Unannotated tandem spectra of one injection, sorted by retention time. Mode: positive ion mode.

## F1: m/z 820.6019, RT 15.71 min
|Ion m/z|Height|
|---:|---:|
|124.9996|84|
|146.9820|312|
|184.0719|999|
|185.0763|99|
|489.2221|73|
|625.5251|73|
|647.4993|74|
|760.5786|54|
|772.4965|56|
|804.5416|76|
|806.5612|73|
|808.5779|120|
|809.5925|90|
|810.5965|120|
|817.5909|91|
|818.5908|103|
|820.6002|124|

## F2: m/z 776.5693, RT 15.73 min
|Ion m/z|Height|
|---:|---:|
|120.9637|40|
|124.9963|43|
|146.9808|78|
|184.0731|999|
|185.0720|96|
|292.2980|42|
|387.2924|83|
|390.2711|64|
|542.4922|57|
|595.4824|56|
|726.5712|42|
|728.5212|47|
|772.5010|52|
|772.5686|41|
|773.5298|91|
|773.6127|52|
|774.5526|58|
|774.6203|55|
|776.5699|203|

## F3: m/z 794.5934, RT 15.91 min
|Ion m/z|Height|
|---:|---:|
|146.9825|178|
|184.0729|999|
|185.0764|123|
|339.2902|44|
|545.4497|50|
|605.5526|273|
|606.5518|133|
|607.5587|67|
|728.5208|124|
|729.5079|79|
|754.5392|68|
|783.5746|60|
|790.6141|40|
|791.5920|55|
|792.5817|113|
|794.5972|111|

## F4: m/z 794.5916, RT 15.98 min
|Ion m/z|Height|
|---:|---:|
|146.9807|100|
|184.0722|999|
|185.0753|78|
|339.2827|49|
|523.4637|53|
|545.4472|47|
|605.5459|390|
|606.5478|105|
|607.5525|48|
|728.5114|49|
|782.5663|67|
|790.6221|48|
|792.5741|100|
|794.6028|132|

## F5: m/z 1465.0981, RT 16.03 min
|Ion m/z|Height|
|---:|---:|
|184.0720|999|
|185.0736|112|
|186.0700|54|
|695.4730|108|
|703.5577|68|
|706.5270|85|
|707.5337|67|
|728.5178|77|
|729.5096|110|
|732.5511|770|
|733.5530|289|
|734.5662|95|
|735.5366|52|
|746.5674|82|
|754.5309|125|
|755.5363|105|
|756.5560|53|
|758.5743|59|
|759.5861|54|
|1460.0953|109|
|1461.0836|68|
|1462.1016|75|
|1465.1023|291|

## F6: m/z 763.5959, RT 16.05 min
|Ion m/z|Height|
|---:|---:|
|184.0729|999|
|185.0760|137|
|186.0774|45|
|759.5702|150|
|760.5798|265|
|761.5855|181|

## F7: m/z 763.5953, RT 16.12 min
|Ion m/z|Height|
|---:|---:|
|184.0725|999|
|185.0757|127|
|759.5680|176|
|760.5778|224|
|761.5803|129|

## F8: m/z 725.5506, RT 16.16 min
|Ion m/z|Height|
|---:|---:|
|146.9814|449|
|184.0721|999|
|203.1768|110|
|225.2560|72|
|266.2830|85|
|269.2271|73|
|270.2284|104|
|279.2660|114|
|361.2740|313|
|362.2777|114|
|365.2582|122|
|484.2752|79|
|523.4699|250|
|542.4879|245|
|543.4819|92|
|544.5123|89|
|545.4518|353|
|546.4592|103|
|583.5206|144|
|585.5226|444|
|586.5233|201|
|587.5385|110|
|666.4791|81|
|667.4690|106|
|669.4562|200|
|703.5592|137|
|725.5513|359|

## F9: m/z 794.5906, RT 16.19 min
|Ion m/z|Height|
|---:|---:|
|124.9997|44|
|146.9800|154|
|184.0730|999|
|185.0756|65|
|605.5486|297|
|606.5505|172|
|607.5536|53|
|651.5336|88|
|728.5182|65|
|780.5499|54|
|792.5828|158|
|794.6019|158|

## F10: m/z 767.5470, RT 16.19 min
|Ion m/z|Height|
|---:|---:|
|146.9814|236|
|184.0729|999|
|185.0757|76|
|549.4756|49|
|571.4690|75|
|575.5014|44|
|597.4824|87|
|625.5093|43|
|627.5422|46|
|695.4584|66|
|721.4739|76|
|722.4747|53|
|732.5502|67|
|754.5302|202|
|755.5376|95|
|756.5359|43|
|758.5742|135|
|759.5714|89|

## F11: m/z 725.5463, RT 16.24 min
|Ion m/z|Height|
|---:|---:|
|146.9810|829|
|184.0715|954|
|203.1802|245|
|269.2296|149|
|330.2744|196|
|331.2808|153|
|361.2714|220|
|362.2739|232|
|364.2567|140|
|365.2592|256|
|523.4664|252|
|524.4705|235|
|542.4887|198|
|543.5016|235|
|545.4561|345|
|546.4471|168|
|585.5222|999|
|586.5264|396|
|587.5277|222|
|666.4697|215|
|667.4820|149|
|668.4973|239|
|669.4439|282|
|722.5125|334|
|725.5505|997|

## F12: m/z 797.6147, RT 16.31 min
|Ion m/z|Height|
|---:|---:|
|109.1005|63|
|146.9800|259|
|184.0719|999|
|185.0756|76|
|186.0781|62|
|195.0034|45|
|339.2794|46|
|575.5056|52|
|597.4860|47|
|605.5432|264|
|606.5522|131|
|607.5520|97|
|728.5086|73|
|754.5345|89|
|758.5677|60|
|780.5446|130|
|781.5490|127|
|782.5677|41|
|793.5867|64|
|794.5972|89|
|795.6036|63|
|797.6190|167|

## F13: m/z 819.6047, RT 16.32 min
|Ion m/z|Height|
|---:|---:|
|124.9976|76|
|146.9817|180|
|184.0725|999|
|185.0751|78|
|571.4656|57|
|695.4595|41|
|754.5302|140|
|755.5312|57|
|758.5735|85|
|759.5609|53|
|816.6028|49|
|819.6040|110|

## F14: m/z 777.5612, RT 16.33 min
|Ion m/z|Height|
|---:|---:|
|95.0867|41|
|109.0969|75|
|133.1001|41|
|137.1371|42|
|146.9813|999|
|147.9877|44|
|149.1246|40|
|164.9955|42|
|184.0736|660|
|185.0734|57|
|239.2409|64|
|263.2336|60|
|389.3065|55|
|392.2934|42|
|441.2437|83|
|465.2382|151|
|478.3246|48|
|575.5032|421|
|576.5049|123|
|597.4855|665|
|598.4852|102|
|606.5524|42|
|721.4783|117|
|722.4792|77|
|754.5382|69|
|758.5707|68|
|773.5387|55|
|774.5356|57|
|774.5984|107|
|775.6096|110|

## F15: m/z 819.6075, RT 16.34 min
|Ion m/z|Height|
|---:|---:|
|125.0003|44|
|146.9813|153|
|184.0735|999|
|185.0736|143|
|186.0768|61|
|198.9748|68|
|549.4914|53|
|695.4609|45|
|754.5430|124|
|755.5395|51|
|756.5211|41|
|758.5725|115|
|759.5700|85|
|780.5479|47|
|781.5475|99|
|816.5593|42|
|816.6397|42|
|816.6837|70|
|817.6376|48|
|817.7278|42|
|819.6029|164|

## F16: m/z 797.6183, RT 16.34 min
|Ion m/z|Height|
|---:|---:|
|124.9987|42|
|146.9816|164|
|184.0724|999|
|185.0730|60|
|195.0020|45|
|575.4970|44|
|597.4804|44|
|605.5515|289|
|606.5569|152|
|607.5523|64|
|754.5412|45|
|758.5609|41|
|759.5745|68|
|780.5560|112|
|781.5533|54|
|794.5932|92|
|795.5773|45|
|797.6219|90|

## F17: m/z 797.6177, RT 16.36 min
|Ion m/z|Height|
|---:|---:|
|146.9818|204|
|167.9769|58|
|184.0734|999|
|185.0778|58|
|195.0013|123|
|441.2314|46|
|545.4595|57|
|597.4689|49|
|605.5499|224|
|606.5483|185|
|607.5636|50|
|729.5195|74|
|754.5344|41|
|758.5771|78|
|780.5574|151|
|781.5532|86|
|782.5703|51|
|788.5527|42|
|794.6125|94|
|797.6261|122|

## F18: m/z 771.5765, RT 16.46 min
|Ion m/z|Height|
|---:|---:|
|146.9809|117|
|184.0723|999|
|185.0751|101|
|597.4816|47|
|754.5263|44|
|758.5634|153|
|759.5685|104|
|767.5752|99|
|768.5678|103|
|769.5641|45|

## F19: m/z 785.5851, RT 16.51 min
|Ion m/z|Height|
|---:|---:|
|184.0737|999|
|185.0753|81|
|782.5632|61|
|785.5848|143|

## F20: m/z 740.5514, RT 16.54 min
|Ion m/z|Height|
|---:|---:|
|124.9994|46|
|146.9799|142|
|184.0728|999|
|185.0761|65|
|293.2802|52|
|313.2720|68|
|361.2709|210|
|378.2773|122|
|480.3360|52|
|484.2724|46|
|597.5273|62|
|601.5140|57|
|602.5172|65|
|681.4761|42|
|703.5783|72|
|706.5408|62|
|728.5119|113|
|732.5496|73|
|736.5812|69|
|738.5338|160|
|740.5436|306|

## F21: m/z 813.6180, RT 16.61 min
|Ion m/z|Height|
|---:|---:|
|184.0733|999|
|185.0750|76|
|627.5317|100|
|628.5376|43|
|810.5892|48|
|811.6713|44|
|813.6173|154|

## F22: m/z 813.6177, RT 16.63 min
|Ion m/z|Height|
|---:|---:|
|124.9998|46|
|184.0731|999|
|185.0758|71|
|627.5350|49|
|810.5972|56|
|813.6162|112|

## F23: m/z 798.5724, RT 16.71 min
|Ion m/z|Height|
|---:|---:|
|146.9821|78|
|184.0732|999|
|185.0759|109|
|195.0029|44|
|605.5504|60|
|606.5594|81|
|623.5072|42|
|728.5261|43|
|780.5411|63|
|781.5539|47|
|784.5869|71|
|788.5554|54|
|789.5516|52|
|795.5999|52|
|796.5937|185|

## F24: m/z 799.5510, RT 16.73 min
|Ion m/z|Height|
|---:|---:|
|125.0009|42|
|146.9818|169|
|184.0734|999|
|185.0775|84|
|195.0055|88|
|339.2791|43|
|623.4866|41|
|780.5533|94|
|784.5759|41|
|785.5944|68|
|788.5559|58|
|789.5659|47|
|796.5927|238|
|797.5897|183|
|799.5435|57|

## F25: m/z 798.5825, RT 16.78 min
|Ion m/z|Height|
|---:|---:|
|146.9799|90|
|184.0728|999|
|185.0762|82|
|195.0013|42|
|605.5433|75|
|606.5467|75|
|780.5526|75|
|784.5818|109|
|785.5856|54|
|788.5505|51|
|794.5955|47|
|796.5789|313|
|798.5809|57|

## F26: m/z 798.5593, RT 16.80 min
|Ion m/z|Height|
|---:|---:|
|146.9833|104|
|184.0724|999|
|185.0748|70|
|195.0031|51|
|605.5506|54|
|606.5494|67|
|780.5420|64|
|781.5502|49|
|784.5757|90|
|785.5916|48|
|788.5484|43|
|794.5914|66|
|796.5845|228|

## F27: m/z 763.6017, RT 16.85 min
|Ion m/z|Height|
|---:|---:|
|184.0734|999|
|185.0766|78|
|759.5724|153|
|760.5771|103|
|761.5805|47|

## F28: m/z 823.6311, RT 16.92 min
|Ion m/z|Height|
|---:|---:|
|124.9975|51|
|146.9813|219|
|167.9794|46|
|184.0721|999|
|185.0738|110|
|571.4794|49|
|754.5304|129|
|755.5415|68|
|780.5608|49|
|806.5595|93|
|807.5481|64|
|819.6111|91|
|820.5193|57|
|820.6059|82|
|821.5229|155|

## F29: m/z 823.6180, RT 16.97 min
|Ion m/z|Height|
|---:|---:|
|146.9810|204|
|184.0722|999|
|185.0764|156|
|198.9765|49|
|549.4850|50|
|550.5095|53|
|571.4593|83|
|572.4719|55|
|623.4984|49|
|679.5541|49|
|754.5281|160|
|755.5353|41|
|766.5832|54|
|780.5363|61|
|806.5699|75|
|819.6019|99|
|820.5879|59|
|820.6242|97|
|821.5197|81|
|821.6201|69|
|823.6300|146|

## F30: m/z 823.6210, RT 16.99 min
|Ion m/z|Height|
|---:|---:|
|125.0008|59|
|146.9810|172|
|184.0725|999|
|185.0749|96|
|186.0778|44|
|198.9722|56|
|549.4967|50|
|571.4668|78|
|754.5268|191|
|755.5396|108|
|766.5567|44|
|780.5391|45|
|806.5560|69|
|807.5641|67|
|819.5847|119|
|820.5165|52|
|820.6226|92|
|821.5191|107|
|821.6070|67|
|823.6141|161|

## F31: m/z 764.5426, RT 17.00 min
|Ion m/z|Height|
|---:|---:|
|184.0725|999|
|185.0751|87|
|341.3024|59|
|577.5187|86|
|627.5319|174|
|760.5732|84|
|761.5787|76|

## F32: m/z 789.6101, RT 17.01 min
|Ion m/z|Height|
|---:|---:|
|184.0738|999|
|185.0765|138|
|603.5356|54|
|605.5464|79|
|649.5173|46|
|785.5866|175|
|786.5945|138|
|787.5989|75|
|789.6159|40|

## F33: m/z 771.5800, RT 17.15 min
|Ion m/z|Height|
|---:|---:|
|117.0707|64|
|125.0005|107|
|146.9824|118|
|184.0722|999|
|185.0763|185|
|186.0764|77|
|285.2793|76|
|341.3043|122|
|627.5286|310|
|628.5416|220|
|629.5372|68|
|755.5355|80|
|767.5698|81|
|768.5646|272|
|769.5690|273|
|771.5829|68|

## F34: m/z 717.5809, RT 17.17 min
|Ion m/z|Height|
|---:|---:|
|124.9991|64|
|184.0730|999|
|185.0731|48|
|717.5822|105|

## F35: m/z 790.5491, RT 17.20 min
|Ion m/z|Height|
|---:|---:|
|125.0000|76|
|146.9814|76|
|164.0097|49|
|184.0728|999|
|185.0770|104|
|186.0767|105|
|339.2842|61|
|341.3101|44|
|603.5298|97|
|604.5231|81|
|605.5475|220|
|606.5447|80|
|786.5926|179|
|787.5891|101|
|788.5493|144|
|788.6060|149|
|790.5488|174|

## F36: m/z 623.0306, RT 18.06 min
|Ion m/z|Height|
|---:|---:|
|393.9685|437|
|455.9868|400|
|477.9994|296|
|540.0011|999|
|558.0125|274|
|623.0315|776|

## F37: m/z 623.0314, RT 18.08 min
|Ion m/z|Height|
|---:|---:|
|290.0061|414|
|331.9604|501|
|351.9626|316|
|393.9702|999|
|414.9696|411|
|433.9871|374|
|455.9888|320|
|477.9827|491|
|540.0029|654|
|541.0024|367|
|558.0187|316|
|623.0318|861|

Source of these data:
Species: Homo sapiens
Acquired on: maXis
Sample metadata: material: lung tissue; clinical group: cystic fibrosis; extract: ethyl acetate:methanol:water 2:2:1
Dataset: Cystic Fibrosis Human lung tissue
Keywords: cystic fibrosis, human tissue, lung
